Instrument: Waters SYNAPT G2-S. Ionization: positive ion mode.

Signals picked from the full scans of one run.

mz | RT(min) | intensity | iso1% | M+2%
170.096 | 13.09 | 4.1e2 | - | -
967.686 | 13.09 | 4.0e2 | - | -
826.622 | 13.09 | 3.7e2 | - | -
795.609 | 13.09 | 3.5e2 | - | -
959.714 | 13.09 | 3.1e2 | - | -
218.141 | 13.12 | 5.0e2 | - | -
993.726 | 13.12 | 4.4e2 | - | -
326.217 | 13.12 | 4.2e2 | - | -
767.582 | 13.12 | 3.6e2 | - | -
83.061 | 13.18 | 5.0e2 | - | -
855.608 | 13.18 | 5.0e2 | - | -
1009.723 | 13.18 | 4.3e2 | - | -
695.538 | 13.18 | 4.0e2 | - | -
937.673 | 13.18 | 3.4e2 | - | -
517.389 | 13.18 | 3.3e2 | - | -
154.135 | 13.21 | 5.1e2 | - | -
909.717 | 13.21 | 5.1e2 | - | -
107.061 | 13.21 | 4.7e2 | - | -
885.672 | 13.21 | 4.4e2 | - | -
213.038 | 13.21 | 4.2e2 | - | -
174.090 | 13.21 | 4.0e2 | - | -
614.482 | 13.25 | 4.4e2 | - | -
989.705 | 13.25 | 4.3e2 | - | -
664.536 | 13.25 | 4.1e2 | - | -
120.056 | 13.25 | 4.0e2 | - | -
925.673 | 13.28 | 5.0e2 | - | -
777.559 | 13.28 | 4.9e2 | - | -
769.540 | 13.28 | 4.6e2 | - | -
135.092 | 13.28 | 4.4e2 | - | -
818.361 | 13.28 | 4.1e2 | - | -
193.124 | 13.28 | 3.7e2 | - | -
103.956 | 13.31 | 5.1e2 | - | -
901.421 | 13.35 | 5.0e2 | - | -
926.722 | 13.35 | 4.2e2 | - | -
871.611 | 13.35 | 4.2e2 | - | -
972.732 | 13.35 | 4.2e2 | - | -
979.666 | 13.40 | 5.1e2 | - | -
154.098 | 13.40 | 4.4e2 | - | -
536.166 | 13.40 | 4.4e2 | - | -
948.712 | 13.40 | 4.4e2 | - | -
